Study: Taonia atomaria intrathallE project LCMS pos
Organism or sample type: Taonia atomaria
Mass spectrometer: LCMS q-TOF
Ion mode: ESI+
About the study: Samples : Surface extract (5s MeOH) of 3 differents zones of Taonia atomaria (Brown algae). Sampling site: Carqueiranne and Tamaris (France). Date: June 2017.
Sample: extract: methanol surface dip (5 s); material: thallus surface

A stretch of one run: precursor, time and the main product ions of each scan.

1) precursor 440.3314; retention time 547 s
'55.054','14'
'67.054','20'
'69.070','56'
'79.054','12'
'81.070','89'
'83.085','30'
'91.054','13'
'93.070','71'
'95.085','90'
'105.070','36'
'107.085','53'
'109.101','100'
'117.055','32'
'119.085','48'
'121.101','42'
'123.117','35'
'133.101','51'
'135.117','68'
'145.101','30'
'147.117','55'
'149.132','44'
'159.117','48'
'161.132','63'
'163.148','35'
'173.132','30'
'175.148','50'
'177.164','13'
'187.148','35'
'189.164','38'
'201.164','49'
'203.180','24'
'215.179','75'
'229.195','13'
'271.242','69'
'272.246','14'
'403.282','20'

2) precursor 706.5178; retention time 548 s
'184.073','1'
'402.284','1'
'420.294','1'
'522.378','1'
'702.495','1'
'703.497','3'
'704.508','3'
'706.525','100'

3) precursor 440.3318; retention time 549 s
'67.054','16'
'69.070','53'
'79.054','15'
'81.070','100'
'83.085','32'
'93.070','65'
'95.085','87'
'105.070','35'
'107.085','49'
'109.101','98'
'117.054','32'
'119.085','41'
'121.101','43'
'123.117','31'
'133.101','45'
'135.116','57'
'145.101','28'
'147.116','59'
'149.132','40'
'159.117','43'
'161.132','61'
'163.148','34'
'173.132','29'
'175.148','52'
'177.163','13'
'187.148','30'
'189.163','40'
'201.164','52'
'202.168','12'
'203.179','26'
'215.179','62'
'216.182','13'
'229.194','12'
'271.241','73'
'272.244','13'
'403.281','26'

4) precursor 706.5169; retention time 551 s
'184.073','1'
'402.285','1'
'420.295','1'
'504.368','1'
'522.379','1'
'702.494','1'
'703.497','3'
'704.506','2'
'706.525','100'

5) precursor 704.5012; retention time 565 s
'184.073','2'
'400.270','1'
'504.367','1'
'522.379','1'
'702.494','2'
'704.509','100'

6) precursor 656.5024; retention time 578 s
'400.270','1'
'418.280','1'
'456.369','1'
'474.379','1'
'654.494','1'
'656.510','100'

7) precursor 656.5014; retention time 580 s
'184.074','1'
'400.269','1'
'418.280','1'
'456.369','1'
'474.380','1'
'654.494','1'
'656.510','100'

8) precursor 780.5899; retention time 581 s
'184.073','30'
'185.078','2'
'389.274','1'
'443.278','2'
'445.292','2'
'628.478','5'
'629.484','2'
'705.494','1'
'762.589','7'
'763.593','3'
'764.568','4'
'765.574','2'
'778.548','4'
'778.583','4'
'780.599','100'

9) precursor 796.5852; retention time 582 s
'184.073','5'
'675.521','6'
'719.510','26'
'720.513','10'
'738.552','7'
'760.573','4'
'778.583','96'
'779.587','45'
'780.589','11'
'794.519','5'
'794.578','6'
'796.594','100'

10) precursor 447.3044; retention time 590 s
'57.033','9'
'67.054','10'
'69.070','35'
'79.054','12'
'81.070','100'
'83.086','14'
'93.070','44'
'95.086','49'
'105.070','28'
'107.085','38'
'109.101','42'
'119.085','32'
'121.101','39'
'123.117','25'
'133.101','22'
'135.116','38'
'145.101','14'
'147.117','43'
'149.132','20'
'159.065','47'
'159.117','21'
'161.132','31'
'163.148','18'
'173.133','17'
'175.148','22'
'177.164','13'
'187.148','19'
'189.164','20'
'201.164','24'
'203.180','23'
'215.179','23'
'229.195','10'
'271.242','51'
'272.245','12'
'385.271','13'
'445.293','11'

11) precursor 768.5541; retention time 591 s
'67.055','1'
'69.070','1'
'81.070','2'
'95.085','1'
'107.085','1'
'109.101','1'
'121.101','1'
'149.132','1'
'184.073','9'
'195.003','1'
'203.179','2'
'269.228','1'
'339.289','5'
'340.292','1'
'341.304','1'
'387.286','10'
'388.289','2'
'401.266','1'
'403.261','3'
'403.279','2'
'404.262','1'
'404.282','1'
'456.369','1'
'474.380','1'
'625.519','11'
'626.523','5'
'627.529','1'
'640.479','1'
'658.491','1'
'754.563','1'
'764.566','1'
'765.571','2'
'766.434','1'
'766.547','3'
'766.580','8'
'768.562','100'

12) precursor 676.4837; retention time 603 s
'184.073','2'
'313.274','1'
'420.251','1'
'438.261','1'
'456.368','1'
'474.378','1'
'674.476','1'
'676.491','100'

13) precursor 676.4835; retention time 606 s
'81.070','1'
'109.101','1'
'184.074','2'
'239.238','1'
'259.190','2'
'313.274','2'
'420.251','1'
'438.262','1'
'456.370','1'
'474.380','1'
'497.420','1'
'674.476','1'
'676.492','100'

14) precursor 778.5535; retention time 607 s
'81.070','1'
'100.112','1'
'144.102','1'
'184.073','9'
'185.077','1'
'305.211','1'
'333.242','1'
'335.258','1'
'387.287','3'
'388.290','1'
'389.276','10'
'390.279','2'
'411.254','1'
'412.256','1'
'456.369','1'
'474.378','1'
'476.336','1'
'494.348','1'
'502.355','1'
'520.363','1'
'756.577','1'
'757.580','1'
'758.593','7'
'759.596','4'
'760.606','2'
'761.611','1'
'762.588','4'
'763.593','2'
'774.587','2'
'775.592','5'
'776.603','9'
'778.565','100'

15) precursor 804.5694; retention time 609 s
'184.073','8'
'185.077','1'
'333.243','1'
'502.353','2'
'503.356','1'
'520.364','2'
'521.367','1'
'784.608','1'
'802.619','1'
'804.578','100'

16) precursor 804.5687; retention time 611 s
'184.073','6'
'502.352','2'
'503.356','1'
'520.363','2'
'521.366','1'
'784.607','1'
'802.619','1'
'804.578','100'

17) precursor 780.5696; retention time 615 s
'184.074','1'
'389.276','1'
'476.337','1'
'478.352','1'
'502.353','1'
'520.363','1'
'522.379','1'
'640.514','1'
'641.519','2'
'642.521','1'
'777.607','1'
'778.579','3'
'780.578','100'

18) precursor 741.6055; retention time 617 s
'60.081','1'
'70.065','2'
'116.070','3'
'380.316','27'
'381.319','7'
'398.327','2'
'439.389','8'
'440.393','2'
'741.614','100'

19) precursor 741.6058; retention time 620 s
'60.081','2'
'70.065','2'
'116.070','3'
'380.315','32'
'381.319','8'
'398.326','2'
'439.389','9'
'440.392','2'
'741.614','100'

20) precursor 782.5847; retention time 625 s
'184.073','2'
'478.354','1'
'504.369','1'
'522.379','1'
'780.578','5'
'782.594','100'

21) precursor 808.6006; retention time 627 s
'504.369','1'
'522.379','1'
'806.594','12'
'808.609','100'

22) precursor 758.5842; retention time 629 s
'456.369','1'
'474.379','1'
'502.353','1'
'756.578','2'
'758.593','100'

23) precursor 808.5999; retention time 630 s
'504.369','2'
'505.372','1'
'522.379','1'
'806.594','9'
'808.609','100'

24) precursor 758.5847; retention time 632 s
'456.369','1'
'474.379','1'
'502.352','1'
'756.578','2'
'758.593','100'

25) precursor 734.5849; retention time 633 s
'731.565','1'
'732.577','15'
'734.593','100'

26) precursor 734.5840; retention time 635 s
'474.379','1'
'478.353','1'
'731.565','1'
'732.577','13'
'734.593','100'

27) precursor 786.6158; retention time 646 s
'184.073','1'
'482.384','1'
'504.368','1'
'522.379','1'
'783.595','1'
'784.609','14'
'786.625','100'

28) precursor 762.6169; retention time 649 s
'759.597','3'
'760.609','58'
'762.625','100'

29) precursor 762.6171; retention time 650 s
'759.597','2'
'760.610','40'
'762.625','100'

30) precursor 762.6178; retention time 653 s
'305.211','3'
'335.258','10'
'336.262','2'
'759.596','3'
'760.609','38'
'762.624','100'

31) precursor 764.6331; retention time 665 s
'184.073','2'
'203.180','1'
'305.211','1'
'335.258','1'
'482.383','1'
'500.395','1'
'760.609','2'
'761.613','6'
'762.624','18'
'764.640','100'

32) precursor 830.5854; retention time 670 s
'184.073','59'
'185.076','3'
'236.149','7'
'502.352','6'
'520.363','49'
'521.367','15'
'522.370','3'
'528.367','7'
'546.379','23'
'547.382','8'
'830.594','100'

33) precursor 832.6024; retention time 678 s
'184.074','21'
'236.149','5'
'504.370','4'
'505.371','1'
'520.364','10'
'521.367','3'
'522.380','35'
'523.383','11'
'524.387','2'
'528.369','5'
'529.370','2'
'530.384','1'
'546.380','16'
'547.383','5'
'548.395','4'
'830.595','4'
'832.610','100'

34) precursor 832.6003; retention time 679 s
'184.074','18'
'236.149','6'
'504.369','4'
'520.364','6'
'521.367','2'
'522.379','35'
'523.383','12'
'524.386','2'
'528.369','5'
'529.372','2'
'546.379','18'
'547.382','6'
'548.394','3'
'830.595','2'
'832.609','100'

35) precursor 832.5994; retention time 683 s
'81.070','3'
'184.073','58'
'185.076','3'
'236.149','6'
'389.276','5'
'447.383','3'
'504.369','6'
'520.363','10'
'521.366','3'
'522.378','52'
'523.382','16'
'524.386','3'
'528.368','7'
'530.385','3'
'546.379','17'
'547.382','6'
'548.394','7'
'549.398','3'
'830.593','4'
'832.610','100'

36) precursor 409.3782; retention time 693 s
'57.070','13'
'69.070','48'
'81.070','100'
'83.085','28'
'93.070','24'
'95.086','71'
'97.101','14'
'105.070','15'
'107.086','29'
'109.101','49'
'119.086','18'
'121.064','14'
'121.102','33'
'123.117','34'
'133.101','23'
'135.117','40'
'137.132','19'
'145.101','16'
'147.117','40'
'149.132','30'
'159.117','22'
'161.133','32'
'163.148','25'
'173.133','20'
'175.149','29'
'177.164','23'
'187.148','13'
'189.164','29'
'191.179','13'
'201.164','67'
'202.167','52'
'203.180','41'
'217.196','17'
'229.195','18'
'368.388','15'
'409.382','31'

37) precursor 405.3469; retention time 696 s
'57.070','5'
'69.070','4'
'71.086','6'
'81.070','5'
'93.070','10'
'95.086','11'
'111.080','6'
'135.117','4'
'137.060','5'
'139.075','22'
'145.101','7'
'153.091','10'
'167.107','8'
'181.123','10'
'195.138','9'
'201.164','100'
'202.167','16'
'209.154','7'
'223.169','4'
'237.185','5'
'251.201','4'
'265.216','4'
'321.258','6'

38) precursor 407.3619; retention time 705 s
'67.054','12'
'69.070','23'
'79.054','13'
'81.070','50'
'91.054','17'
'93.070','31'
'95.086','59'
'105.070','23'
'107.085','35'
'109.101','37'
'119.085','32'
'121.101','37'
'123.117','21'
'133.101','71'
'135.117','33'
'137.132','12'
'145.101','20'
'147.117','65'
'149.132','25'
'159.117','16'
'161.132','36'
'163.148','13'
'173.133','20'
'175.148','26'
'177.163','24'
'189.163','19'
'191.179','13'
'201.164','100'
'202.167','24'
'203.179','85'
'204.183','18'
'215.179','18'
'217.195','35'
'323.273','34'
'405.370','13'
'407.367','20'

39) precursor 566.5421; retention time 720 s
'60.044','12'
'81.070','11'
'93.069','5'
'95.085','15'
'109.101','10'
'119.085','5'
'121.102','11'
'123.117','7'
'133.101','5'
'135.117','6'
'149.133','4'
'191.180','5'
'208.205','5'
'224.238','4'
'226.216','11'
'228.232','26'
'236.237','42'
'237.240','6'
'254.248','6'
'262.253','6'
'264.267','8'
'320.331','24'
'321.336','5'
'322.346','19'
'338.342','52'
'339.345','15'
'340.357','45'
'341.361','9'
'356.352','10'
'358.367','6'
'530.532','10'
'546.525','10'
'547.528','6'
'548.541','100'
'549.544','36'
'550.557','13'

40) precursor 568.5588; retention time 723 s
'60.045','18'
'71.086','5'
'81.071','11'
'83.086','8'
'95.086','13'
'97.102','6'
'109.101','10'
'123.117','6'
'135.117','5'
'147.116','5'
'226.215','6'
'228.233','44'
'229.235','8'
'236.238','13'
'237.240','5'
'285.243','9'
'310.347','5'
'311.261','11'
'313.274','9'
'320.331','7'
'322.347','55'
'323.351','9'
'338.342','22'
'339.288','7'
'339.344','5'
'340.358','99'
'341.361','27'
'358.368','20'
'359.372','8'
'532.544','10'
'548.541','39'
'549.487','5'
'549.542','16'
'550.556','100'
'551.558','37'
'552.561','11'
